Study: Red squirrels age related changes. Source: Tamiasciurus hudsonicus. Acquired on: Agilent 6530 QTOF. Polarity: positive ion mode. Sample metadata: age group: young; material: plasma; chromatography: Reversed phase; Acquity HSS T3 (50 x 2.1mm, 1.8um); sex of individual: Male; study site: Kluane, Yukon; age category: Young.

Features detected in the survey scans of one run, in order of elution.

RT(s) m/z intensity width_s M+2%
843 221.600 4.1e3 5 -
843 303.231 3.9e3 9 -
843 494.158 3.3e3 6 -
843 277.141 5.1e3 6 -
844 249.111 7.2e3 5 -
844 223.131 3.7e3 14 -
844 713.297 6.2e3 8 16
844 281.142 3.2e3 5 -
846 213.148 1.0e4 5 -
846 237.126 9.6e3 5 -
846 235.133 5.1e3 5 -
846 195.137 4.6e3 8 -
847 367.210 1.1e4 7 -
847 711.284 8.7e3 8 -
847 409.185 8.1e3 5 -
847 291.123 7.5e3 5 -
847 564.245 4.7e3 5 12
847 337.237 1.1e4 7 -
847 302.231 6.8e3 5 -
847 513.272 6.0e3 7 15
847 301.215 3.7e3 6 -
848 459.239 1.9e4 5 -
848 441.228 1.3e4 5 -
848 477.249 5.8e3 6 -
848 265.194 5.7e3 5 -
848 234.152 4.0e3 5 -
848 258.102 4.1e3 4 -
848 533.221 3.3e3 5 -
849 455.227 5.6e3 5 -
850 439.175 4.6e3 6 -
853 297.169 7.0e3 10 -
854 255.157 6.8e3 6 -
854 255.159 6.4e3 6 -
855 218.118 4.3e3 5 -
858 293.140 8.9e3 3 -
858 167.142 4.8e3 6 -
858 378.214 4.6e3 6 -
859 149.132 6.9e3 6 -
859 673.308 3.4e3 12 -
860 241.142 7.2e3 7 -
860 209.119 5.1e3 7 -
860 367.200 3.3e3 6 -
861 237.115 5.1e3 4 -
861 155.107 3.4e3 8 -
861 252.158 3.9e3 5 -
862 713.299 1.3e4 7 16
862 367.139 6.2e3 6 -
862 497.275 5.0e3 8 12
862 249.112 3.9e3 3 -
862 479.265 8.8e3 6 -
862 321.242 4.7e3 7 -
863 345.207 4.0e3 5 28
863 303.232 5.4e3 6 -
865 113.964 3.5e3 205 -
866 182.985 1.0e4 247 -
866 181.087 5.0e3 6 -
867 110.009 4.2e3 245 -
867 279.158 3.3e3 7 -
868 163.112 1.2e4 6 -
871 197.115 4.2e3 7 -
872 225.116 6.7e3 3 -
872 172.977 1.2e4 247 -
872 247.095 6.6e3 5 -
872 158.006 3.4e3 87 -
873 535.250 3.5e3 10 -
873 311.183 3.2e3 7 -
874 211.132 3.5e3 13 -
876 495.259 3.6e3 18 -
876 379.212 1.2e4 5 9
876 401.195 3.9e3 5 -
876 281.172 3.5e3 9 -
876 349.202 3.3e3 6 -
878 267.157 4.4e3 10 -
879 299.198 3.3e3 5 -
879 231.159 8.2e3 6 -
880 155.570 3.9e3 6 -
880 214.168 4.4e3 4 -
880 248.185 4.2e3 6 -
880 237.147 3.8e3 3 -
880 277.146 3.3e3 6 -
882 435.203 3.8e3 6 -
882 475.200 5.4e3 5 -
882 402.286 3.3e3 5 -
882 137.061 3.2e3 6 -
883 199.171 4.6e3 4 -
883 261.111 1.1e4 6 -
884 221.149 4.7e3 3 -
884 221.116 6.5e3 3 -
884 239.133 3.7e3 4 -
887 158.998 9.5e3 218 -
888 184.989 5.6e3 89 -
888 337.237 5.2e3 5 -
889 245.079 1.9e4 5 -
889 59.050 5.1e3 7 -
889 115.112 3.9e3 7 -
889 149.023 1.3e4 5 -
889 223.101 8.8e3 4 -
889 191.164 7.6e3 7 -
889 411.201 3.4e3 6 -
890 251.128 4.2e3 4 -
890 279.158 6.6e3 8 -
890 505.206 3.4e3 6 -
891 412.270 5.6e3 4 -
891 475.205 4.1e3 4 -
891 301.216 6.7e3 6 -
891 535.251 6.5e3 8 22
891 238.178 4.1e3 5 -
892 216.195 4.9e3 5 -
892 319.226 4.4e3 6 -
893 402.286 5.4e3 5 -
893 549.233 5.1e3 6 26
893 333.206 3.7e3 9 -
894 239.130 8.2e3 3 -
895 84.960 2.2e4 246 -
895 142.966 5.4e3 245 -
896 167.013 5.1e3 247 -
897 251.129 3.5e3 9 -
897 283.188 4.5e3 6 -
899 479.264 4.1e3 9 13
900 97.969 6.2e3 83 -
901 143.961 5.8e3 16 -
901 126.977 8.6e3 107 -
901 411.200 8.4e3 6 -
901 277.142 6.7e3 6 -
902 267.206 2.2e4 6 -
902 221.117 8.6e3 6 -
902 195.173 5.5e3 5 -
902 237.148 4.6e3 6 -
902 389.217 3.4e3 5 -
902 209.117 2.0e4 6 -
902 184.989 5.1e3 22 -
903 249.111 1.8e4 5 -
903 301.216 6.7e3 6 -
903 535.251 5.9e3 9 -
903 96.962 3.5e3 208 -
904 337.236 4.0e3 4 -
904 128.987 5.1e3 213 -
905 264.090 4.5e3 9 -
906 199.133 1.9e4 5 -
906 264.092 4.2e3 9 -
906 311.084 3.8e3 7 -
906 280.065 3.3e3 8 -
907 217.144 3.6e3 4 -
907 316.249 1.5e4 5 -
907 533.236 3.8e3 8 -
908 228.160 4.3e3 5 -
908 297.169 4.3e3 5 -
908 193.159 1.7e4 5 -
908 537.267 1.5e4 4 10
908 175.148 9.8e3 4 -
908 553.234 3.5e3 4 -
909 515.286 2.1e4 4 -
909 321.243 1.4e4 5 -
909 245.079 1.0e4 4 -
909 303.232 8.3e3 5 -
909 177.055 4.9e3 5 -
909 235.138 3.8e3 8 -
909 497.274 3.4e3 9 -
909 363.216 5.0e3 6 -
910 453.217 3.4e3 4 -
911 316.106 1.0e4 3 -
911 273.129 7.7e3 9 -
911 475.232 4.4e3 11 -
912 545.307 6.9e3 5 -
912 275.125 9.3e3 12 -
913 237.166 5.6e3 8 -
913 139.074 5.1e3 6 -
913 779.388 3.8e3 7 -
913 737.404 3.6e3 7 -
913 109.100 3.3e3 10 -
913 269.113 2.0e4 8 -
913 715.421 1.9e4 5 11
913 177.126 1.9e4 6 -
913 519.228 9.2e3 6 -
913 111.044 9.1e3 6 -
913 513.237 7.4e3 5 -
913 252.130 7.1e3 8 -
913 512.230 6.5e3 6 -
913 788.339 5.4e3 7 -
913 759.386 5.3e3 7 21
913 171.137 5.1e3 8 -
913 510.230 5.0e3 6 -
913 113.095 4.9e3 6 -
913 757.412 4.3e3 7 -
913 242.143 3.7e3 8 -
913 276.216 3.3e3 8 -
913 783.347 3.2e3 4 -
914 149.131 1.1e4 6 -
914 361.200 9.2e3 8 -
914 367.206 8.8e3 6 -
914 259.120 5.9e3 7 -
914 789.348 5.1e3 6 41
914 167.142 4.7e3 7 -
914 767.365 4.7e3 6 -
914 757.406 4.3e3 7 -
914 262.201 4.3e3 9 -
914 125.060 3.2e3 6 -
914 751.392 1.8e4 7 -
914 258.119 1.4e4 7 -
914 527.257 1.4e4 7 -
914 521.241 6.3e3 9 -
914 537.225 6.1e3 5 -
914 326.082 3.7e3 5 -
915 133.100 3.2e3 6 -
915 773.374 7.4e3 8 18
915 301.125 3.9e3 9 -
916 330.077 1.2e4 10 -
916 316.104 1.2e4 5 -
917 135.558 5.8e3 10 -
920 344.243 4.3e3 8 -
923 439.178 3.2e3 5 -
924 279.160 6.0e3 5 -
925 317.210 3.2e3 25 -
926 255.158 5.3e3 13 -
927 158.154 2.1e4 5 -
927 180.136 9.9e3 5 -
928 228.160 6.0e3 5 -
929 182.985 9.7e3 250 -
929 250.142 5.2e3 5 -
929 281.174 4.4e3 6 -
930 345.206 3.8e3 5 -
930 455.229 1.7e4 5 10
930 247.092 8.2e3 5 -
930 143.961 6.1e3 19 -
930 313.095 3.3e3 5 -
931 279.195 1.9e4 5 -
931 137.060 1.1e4 5 -
931 472.255 6.2e3 5 -
931 419.209 6.1e3 6 -
931 509.148 3.2e3 5 -
933 149.132 3.4e3 5 -
933 167.143 6.4e3 5 -
934 295.152 1.4e4 6 -
934 207.136 1.2e4 5 -
934 273.171 3.9e3 7 -
935 193.159 1.0e4 6 -
935 175.148 4.7e3 5 -
935 233.151 2.1e4 5 -
936 365.232 9.1e3 5 -
936 216.100 4.0e3 5 -
936 382.259 3.8e3 6 -
937 515.285 1.8e4 5 9
937 321.241 5.7e3 4 -
937 497.275 3.5e3 7 -
937 369.205 1.0e4 5 -
937 537.266 9.2e3 6 -
937 271.087 8.5e3 6 -
937 133.557 5.1e3 5 -
937 303.230 3.2e3 12 -
938 209.119 3.8e3 5 -
938 247.132 4.9e3 4 -
939 225.147 4.7e3 7 -
941 361.203 6.9e3 8 -
942 180.114 4.6e3 3 -
943 251.128 7.5e3 5 -
944 295.155 5.1e3 7 -
944 142.966 5.1e3 30 -
944 549.239 4.5e3 6 -
944 571.216 3.6e3 5 -
945 349.171 5.1e3 3 -
946 477.227 4.2e3 6 -
946 437.221 3.8e3 6 -
946 465.174 5.9e3 5 20
947 385.221 5.3e3 10 -
947 202.126 4.3e3 6 -
947 329.214 4.2e3 5 -
947 365.232 8.4e3 6 -
948 425.215 4.9e3 4 -
948 315.136 5.8e3 6 -
949 337.237 1.6e4 6 -
949 513.271 8.7e3 11 16
949 535.253 1.4e4 11 -
949 510.328 4.0e3 5 -
950 267.159 8.3e3 5 -
950 195.174 6.4e3 7 -
951 177.164 7.6e3 8 -
951 85.066 3.6e3 6 -
951 341.160 3.4e3 5 -
952 181.123 4.3e3 5 -
954 211.131 1.2e4 5 -
954 171.139 3.6e3 6 -
955 353.196 4.6e3 8 -
955 321.239 3.8e3 12 -
956 255.160 1.8e4 5 73
956 335.222 1.1e4 5 14
956 537.267 1.4e4 10 9
956 272.187 8.1e3 5 -
956 533.240 5.9e3 7 -
958 437.218 8.5e3 5 -
958 305.172 4.4e3 5 -
958 323.185 3.8e3 11 -
958 477.214 9.4e3 4 -
959 382.259 3.8e3 6 -
960 303.231 8.8e3 10 -
961 244.191 1.8e4 5 -
961 226.180 1.3e4 5 -
961 479.264 1.2e4 10 -
961 519.257 6.1e3 5 -
962 228.160 1.7e4 5 -
962 279.159 5.6e3 6 -
962 363.216 3.9e3 6 -
962 385.202 3.6e3 5 -
962 461.252 3.3e3 18 -
962 287.060 3.2e3 7 -
963 250.142 1.8e4 5 -
963 535.252 8.4e3 5 -
963 319.225 4.6e3 5 -
963 289.123 4.1e3 6 -
963 301.214 3.2e3 4 -
963 426.172 7.6e3 5 -
963 57.071 7.3e3 6 -
963 231.098 6.3e3 5 -
963 251.138 6.0e3 4 -
963 141.127 4.6e3 6 -
964 133.557 1.8e4 7 -
964 411.206 1.2e4 5 12
964 272.079 1.0e4 7 -
964 419.240 8.3e3 5 -
964 427.181 6.4e3 4 -
964 397.218 4.9e3 5 -
964 597.330 4.5e3 4 -
964 457.214 4.4e3 5 -
964 210.044 4.0e3 7 -
964 225.082 3.9e3 5 -
964 123.117 3.9e3 6 -
964 134.058 3.2e3 6 -
964 506.218 3.2e3 5 -
964 282.079 1.2e4 7 25
964 266.107 7.3e3 7 -
964 245.115 6.3e3 6 -
964 287.236 6.2e3 5 -
964 244.077 4.3e3 6 -
965 521.272 6.7e3 5 -
965 367.209 4.0e3 29 -
965 493.210 9.7e3 5 -
966 471.227 4.4e3 5 -
967 255.168 1.4e4 5 -
967 307.155 1.1e4 5 -
967 223.133 1.3e4 7 -
969 237.148 1.5e4 8 -
969 207.136 3.6e3 9 -
969 569.203 3.3e3 8 -
970 353.197 7.0e3 3 -
970 197.154 4.8e3 7 -
971 520.232 5.6e3 5 -
971 514.281 4.3e3 8 -
971 149.073 3.3e3 5 -
972 223.169 2.0e4 4 -
972 241.180 1.3e4 5 -
972 259.191 1.1e4 5 -
972 495.261 6.8e3 5 18
972 224.169 3.4e3 6 -
972 319.228 1.9e4 5 -
972 301.217 1.7e4 5 -
972 477.249 1.5e4 5 -
972 513.271 1.1e4 5 22
972 551.220 8.0e3 5 -
972 433.259 7.1e3 5 -
972 459.239 5.3e3 5 -
972 567.193 3.7e3 6 -
973 274.185 2.1e4 5 -
973 463.270 1.4e4 5 10
973 521.272 1.2e4 6 7
973 269.226 8.3e3 5 -
973 289.216 6.0e3 5 -
973 481.279 4.7e3 5 -
973 445.260 3.7e3 5 -
973 451.197 7.3e3 6 26
973 287.234 4.4e3 5 -
974 235.167 6.6e3 5 -
977 348.276 1.6e4 5 -
978 425.217 5.3e3 19 -
978 229.198 3.8e3 7 -
979 228.197 2.2e4 6 2
979 250.178 8.8e3 6 -
979 385.223 3.4e3 7 -
979 282.205 2.1e4 6 -
979 215.165 4.8e3 7 -
980 139.966 3.8e3 94 -
982 515.297 1.4e4 5 10
982 403.260 5.1e3 4 -
982 421.274 1.2e4 5 -
984 777.694 1.6e4 5 -
984 97.969 5.9e3 165 -
984 573.231 5.7e3 4 13
984 551.248 4.9e3 5 -
984 375.217 3.5e3 6 -
984 281.173 6.8e3 4 -
986 209.186 3.3e3 2 -
987 437.218 3.4e3 9 -
988 172.977 1.3e4 164 -
988 143.961 6.9e3 68 -
991 511.163 1.1e4 6 29
991 510.156 9.8e3 5 -
991 474.270 9.6e3 5 -
991 541.198 6.8e3 6 -
991 495.196 6.1e3 4 -
991 517.242 5.1e3 5 -
991 248.100 1.9e4 6 -
991 137.060 1.0e4 5 9
